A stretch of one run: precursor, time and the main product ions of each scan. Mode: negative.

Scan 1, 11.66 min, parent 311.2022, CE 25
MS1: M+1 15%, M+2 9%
311.1995 100
174.9555 82
149.0965 18
146.9607 7

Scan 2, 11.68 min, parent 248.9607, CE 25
112.9843 100

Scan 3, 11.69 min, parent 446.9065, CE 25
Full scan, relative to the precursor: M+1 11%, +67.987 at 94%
301.6076 19
242.9437 34
174.9563 100
152.7761 21
104.9030 16
97.4753 30
88.7831 19
87.6739 21

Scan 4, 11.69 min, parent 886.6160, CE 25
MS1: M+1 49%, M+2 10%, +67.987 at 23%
841.4271 13
826.6295 33
800.7169 14
708.0477 15
702.2033 13
575.9153 34
575.8323 27
337.3113 30
309.2796 40
281.2486 65
270.7751 12
112.9845 100
108.9107 13

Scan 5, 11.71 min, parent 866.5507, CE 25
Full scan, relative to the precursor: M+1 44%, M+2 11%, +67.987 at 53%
798.5710 9
788.1862 8
730.5753 80
725.5028 9
595.0593 7
480.1688 8
475.3231 8
413.7438 7
339.3275 14
281.2486 100
194.9882 6
152.9947 14
115.8771 7
112.9847 12

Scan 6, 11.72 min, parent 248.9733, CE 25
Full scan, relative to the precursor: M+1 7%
248.9732 100
112.9844 2

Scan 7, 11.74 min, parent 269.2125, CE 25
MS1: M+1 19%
269.2125 100
102.1125 8

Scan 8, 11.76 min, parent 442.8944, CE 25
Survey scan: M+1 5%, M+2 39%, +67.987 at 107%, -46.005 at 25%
360.6001 13
339.5505 12
238.9322 18
121.1433 11
107.7158 11
102.9556 100
97.4778 56
87.8548 15

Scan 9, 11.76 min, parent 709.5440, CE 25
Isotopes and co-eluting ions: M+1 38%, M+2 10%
317.8819 100
297.3143 91
285.1289 97
193.8615 92

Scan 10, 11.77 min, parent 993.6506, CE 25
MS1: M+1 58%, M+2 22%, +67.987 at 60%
788.6570 12
643.4220 10
194.3086 11
146.5600 10
124.5166 9
112.9844 100
97.4806 31

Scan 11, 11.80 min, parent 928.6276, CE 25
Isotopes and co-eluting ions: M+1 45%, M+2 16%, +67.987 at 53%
412.3163 10
259.7442 8
259.1965 8
112.9843 100
104.8999 8

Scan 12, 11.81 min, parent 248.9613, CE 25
112.9843 100

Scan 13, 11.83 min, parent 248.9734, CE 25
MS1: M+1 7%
248.9731 100
112.9843 2

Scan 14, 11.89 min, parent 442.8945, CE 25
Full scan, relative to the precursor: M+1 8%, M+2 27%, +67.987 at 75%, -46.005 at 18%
291.9145 14
238.9316 42
112.9843 30
102.9554 100

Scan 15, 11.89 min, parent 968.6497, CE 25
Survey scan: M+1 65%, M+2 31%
158.9746 82
115.9194 100
112.9838 7
100.9323 35
99.9241 5

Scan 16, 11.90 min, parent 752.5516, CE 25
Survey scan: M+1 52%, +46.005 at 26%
296.1753 17
289.2394 17
237.9216 18
185.9153 15
166.0334 16
158.9743 85
115.9195 100
100.9320 31
83.8805 16

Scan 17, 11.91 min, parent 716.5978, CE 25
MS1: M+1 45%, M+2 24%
680.6182 95
503.4906 80
123.3814 69
97.4815 100
97.4752 95

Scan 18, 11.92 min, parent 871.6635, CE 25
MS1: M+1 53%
541.6008 100
323.3758 100
252.9941 80
187.9032 95
169.9029 96
150.0671 76
82.8749 85
78.9572 87

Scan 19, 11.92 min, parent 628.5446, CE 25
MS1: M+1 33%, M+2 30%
342.9543 27
290.9549 28
112.1317 25
97.4802 100
87.2459 27
86.1501 27

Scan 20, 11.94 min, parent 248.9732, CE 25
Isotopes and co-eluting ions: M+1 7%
248.9732 100
112.9844 3

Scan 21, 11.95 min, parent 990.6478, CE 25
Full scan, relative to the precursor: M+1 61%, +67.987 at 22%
112.9844 100

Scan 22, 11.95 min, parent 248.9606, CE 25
112.9844 100

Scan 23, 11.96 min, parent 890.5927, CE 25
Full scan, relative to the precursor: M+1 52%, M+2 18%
80.9154 100
78.9174 14

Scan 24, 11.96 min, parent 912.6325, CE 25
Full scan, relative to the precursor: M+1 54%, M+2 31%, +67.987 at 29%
467.5375 11
344.8048 8
281.2489 19
241.1622 9
112.9840 9
102.9555 100
75.9335 8

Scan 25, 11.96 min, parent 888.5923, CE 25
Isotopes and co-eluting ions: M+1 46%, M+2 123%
703.6581 4
575.9558 9
575.8753 8
474.8131 4
301.8840 4
104.9520 13
102.9550 7
78.9174 100

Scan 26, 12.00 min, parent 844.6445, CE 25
844.6381 100
788.4642 24
757.5765 44
572.7828 24
475.3172 50
339.3276 81
281.2481 32
186.9435 24
161.0573 22
152.9951 47
85.9277 19
78.9575 25

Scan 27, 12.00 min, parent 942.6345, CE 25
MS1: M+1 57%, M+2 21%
873.2028 5
633.1807 5
494.0047 4
295.0404 4
236.7712 4
158.9746 89
115.9194 100
100.9323 30

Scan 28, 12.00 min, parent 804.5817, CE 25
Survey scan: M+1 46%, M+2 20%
744.5630 8
563.3958 7
397.6991 7
281.2492 25
255.2328 19
158.9747 76
115.9195 100
100.9318 28
76.0628 7

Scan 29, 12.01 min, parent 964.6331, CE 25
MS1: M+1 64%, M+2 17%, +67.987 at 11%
889.8165 5
603.4105 5
586.1858 4
284.0376 5
277.7273 5
230.0779 5
223.1615 5
180.9727 9
151.9388 4
136.0090 5
112.9843 100

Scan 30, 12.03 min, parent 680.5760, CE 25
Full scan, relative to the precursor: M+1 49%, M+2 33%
624.6476 88
549.4078 100
465.0301 87
249.8710 82
246.7643 86
106.0514 71

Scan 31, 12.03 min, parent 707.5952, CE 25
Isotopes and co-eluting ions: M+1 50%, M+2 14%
360.9291 16
353.8496 16
153.7162 17
97.4785 100
84.9954 15

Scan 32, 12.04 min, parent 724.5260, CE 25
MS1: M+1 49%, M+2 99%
535.2743 5
384.8641 6
335.8438 6
278.9439 5
248.9597 16
112.9837 16
78.9175 100

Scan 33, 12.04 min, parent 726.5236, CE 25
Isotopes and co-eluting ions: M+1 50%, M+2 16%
439.8407 6
423.0678 6
221.0480 7
213.9900 5
80.9154 100
78.9171 9

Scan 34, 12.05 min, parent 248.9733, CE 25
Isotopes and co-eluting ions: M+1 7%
248.9732 100
112.9844 2

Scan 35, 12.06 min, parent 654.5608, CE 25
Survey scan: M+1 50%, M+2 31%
545.9880 99
279.8132 90
217.0055 88
145.0906 100

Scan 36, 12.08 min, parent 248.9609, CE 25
112.9843 100

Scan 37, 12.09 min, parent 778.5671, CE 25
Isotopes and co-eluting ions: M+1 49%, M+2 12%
505.5912 26
499.9959 23
379.3591 25
158.9745 100
115.9193 54
100.9320 31

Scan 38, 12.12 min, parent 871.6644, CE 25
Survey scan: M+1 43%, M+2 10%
373.5078 88
370.6487 95
178.0078 99
140.4633 95
96.4237 88
89.2264 93
81.9562 100

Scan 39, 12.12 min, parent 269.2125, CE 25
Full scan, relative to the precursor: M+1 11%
269.2126 100
143.9707 8
107.0489 9
92.1023 8
87.0761 8
77.0052 9

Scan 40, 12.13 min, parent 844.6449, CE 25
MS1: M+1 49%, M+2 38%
844.6360 100
792.6791 26
757.5717 40
475.3164 53
428.1106 26
368.1441 25
339.3262 58
300.0797 23
281.2487 32
152.9945 26
137.0148 29
118.0286 26
100.8551 21
86.9490 24

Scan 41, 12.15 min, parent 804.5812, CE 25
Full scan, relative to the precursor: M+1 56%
575.9175 82
575.8333 66
281.2472 100
271.1261 29
255.2324 40
158.9744 87
115.9190 56
90.1105 33
88.9014 31

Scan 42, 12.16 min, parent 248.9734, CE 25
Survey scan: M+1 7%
248.9731 100
112.9843 2

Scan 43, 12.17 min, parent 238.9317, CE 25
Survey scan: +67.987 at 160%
195.1374 8
143.0884 5
137.9955 6
112.9841 9
102.9555 100

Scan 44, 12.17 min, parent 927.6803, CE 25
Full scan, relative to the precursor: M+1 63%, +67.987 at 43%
242.7978 12
129.0972 12
122.9603 12
112.9842 100

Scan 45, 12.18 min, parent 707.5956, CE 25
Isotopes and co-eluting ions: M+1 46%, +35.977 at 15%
575.9068 100
336.0527 28
198.6877 28
138.7140 29
97.4799 34

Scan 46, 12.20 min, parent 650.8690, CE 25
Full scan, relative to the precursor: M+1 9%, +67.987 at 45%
310.9302 38
242.9434 100
211.1131 20
174.9558 61
131.1656 20
94.1011 16

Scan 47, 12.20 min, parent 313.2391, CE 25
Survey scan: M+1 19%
313.2392 100
255.2330 43
244.8930 37
199.0934 33
107.0016 28
75.0065 92

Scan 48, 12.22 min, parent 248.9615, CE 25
112.9844 100

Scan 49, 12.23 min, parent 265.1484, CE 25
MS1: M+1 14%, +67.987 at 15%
265.1478 100
219.8459 10
139.9777 7
100.1107 8
96.9582 17

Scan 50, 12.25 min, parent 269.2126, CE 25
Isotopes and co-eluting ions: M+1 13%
269.2124 100
107.0486 9
90.8986 7

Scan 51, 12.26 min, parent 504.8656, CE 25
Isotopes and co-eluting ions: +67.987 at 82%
232.9140 100
174.9552 96
164.9264 62
154.7612 50
152.7777 50
97.4759 53
83.8080 49

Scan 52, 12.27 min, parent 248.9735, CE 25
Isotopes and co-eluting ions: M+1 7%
248.9732 100
112.9844 2

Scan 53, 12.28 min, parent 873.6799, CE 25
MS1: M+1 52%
489.5124 87
437.7810 100
277.3419 74
195.0530 80

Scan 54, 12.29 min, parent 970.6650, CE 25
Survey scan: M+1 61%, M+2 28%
907.5164 4
364.0935 6
158.9747 84
116.9269 5
115.9194 100
100.9323 39
99.9240 4

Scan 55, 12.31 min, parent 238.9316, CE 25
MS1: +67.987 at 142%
177.8037 5
158.9244 6
112.9840 12
102.9555 100

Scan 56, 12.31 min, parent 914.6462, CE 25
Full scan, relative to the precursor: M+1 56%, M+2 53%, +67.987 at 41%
839.6187 10
317.1678 9
112.9843 13
102.9555 100
101.1043 8

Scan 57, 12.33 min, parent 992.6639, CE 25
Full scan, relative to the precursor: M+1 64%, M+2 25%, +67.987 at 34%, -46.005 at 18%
916.6556 7
560.9438 6
312.2559 6
180.9719 8
112.9844 100

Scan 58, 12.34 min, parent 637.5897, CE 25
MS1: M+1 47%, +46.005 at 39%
589.4053 91
381.1670 88
163.0831 100
113.1063 81

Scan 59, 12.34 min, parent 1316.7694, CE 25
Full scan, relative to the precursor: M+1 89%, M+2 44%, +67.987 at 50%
1134.7921 39
1123.6295 24
575.9172 50
575.8329 34
457.7750 23
451.1504 21
443.3812 20
311.1642 20
257.1165 19
232.2706 20
149.1801 20
112.9845 100

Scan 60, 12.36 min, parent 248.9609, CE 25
112.9843 100

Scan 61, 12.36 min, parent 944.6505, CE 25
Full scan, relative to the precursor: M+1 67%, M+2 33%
910.5620 6
840.2041 5
579.2991 6
499.6847 6
453.1160 5
384.2660 5
322.8317 5
303.1556 5
285.3513 5
236.1542 6
158.9745 95
115.9194 100
100.9323 31

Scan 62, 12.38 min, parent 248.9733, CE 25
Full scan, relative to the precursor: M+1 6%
248.9732 100
112.9845 1

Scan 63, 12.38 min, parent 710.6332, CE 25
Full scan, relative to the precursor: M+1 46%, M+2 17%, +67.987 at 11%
664.6265 100
634.6045 20
595.0487 14
496.8671 14
479.7275 15
426.7701 14
398.9621 13
94.9111 14

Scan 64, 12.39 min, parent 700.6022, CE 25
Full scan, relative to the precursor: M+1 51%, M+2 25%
656.6962 100
492.3009 89
108.0866 80
101.1353 93
78.9759 85

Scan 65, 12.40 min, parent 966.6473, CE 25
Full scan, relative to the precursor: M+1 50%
876.8150 12
594.8370 12
306.0055 14
295.9812 12
294.2939 14
112.9845 100

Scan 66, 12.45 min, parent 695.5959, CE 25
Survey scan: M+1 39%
606.1736 89
429.4784 100
283.0023 95
150.8814 84
93.9910 83

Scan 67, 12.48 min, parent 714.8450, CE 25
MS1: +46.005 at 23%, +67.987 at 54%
701.0443 35
671.8500 34
403.8904 35
331.9480 32
306.9197 84
248.9615 39
238.9313 100
193.2065 35
137.1149 28
115.9212 38
112.9837 44
102.9551 68
80.9152 65

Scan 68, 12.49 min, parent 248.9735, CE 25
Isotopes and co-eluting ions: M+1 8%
248.9732 100
112.9843 3

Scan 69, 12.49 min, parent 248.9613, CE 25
112.9844 100

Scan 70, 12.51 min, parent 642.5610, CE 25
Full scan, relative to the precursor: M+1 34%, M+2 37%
616.0891 43
575.9186 100
575.8326 76
211.4572 46
146.5336 48
97.4782 59
77.7705 44

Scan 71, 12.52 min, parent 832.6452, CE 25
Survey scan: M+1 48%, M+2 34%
832.6432 96
789.4481 30
656.0483 29
634.6196 40
605.2809 37
320.7650 31
281.2495 100
212.1033 25
145.1621 27
117.9720 25
115.9319 25

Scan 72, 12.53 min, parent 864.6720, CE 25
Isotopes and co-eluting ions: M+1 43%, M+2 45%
770.5537 33
489.8226 35
188.3972 31
119.4697 31
97.4772 100
82.3982 29
76.1898 29

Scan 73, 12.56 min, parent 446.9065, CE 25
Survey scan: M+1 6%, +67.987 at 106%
435.0952 10
242.9434 35
229.8772 10
211.0979 9
194.8696 10
174.9553 100
153.0952 8
129.8564 10
114.1458 8

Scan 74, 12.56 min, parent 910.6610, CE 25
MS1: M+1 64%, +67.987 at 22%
747.0917 20
377.3215 15
298.8896 14
277.7488 15
206.0703 15
190.8305 15
112.9843 100
112.8965 14

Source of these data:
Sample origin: Homo sapiens
Acquired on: Thermo Q Exactive Orbitrap
Sample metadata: blank or medium control
Run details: extract: methanol-chloroform lipid extraction; material: renal cancer cells; strain: RCC4; genotype: control shRNA (shNC); medium: DMEM with 10% fetal bovine serum; method: negative ion mode
Title: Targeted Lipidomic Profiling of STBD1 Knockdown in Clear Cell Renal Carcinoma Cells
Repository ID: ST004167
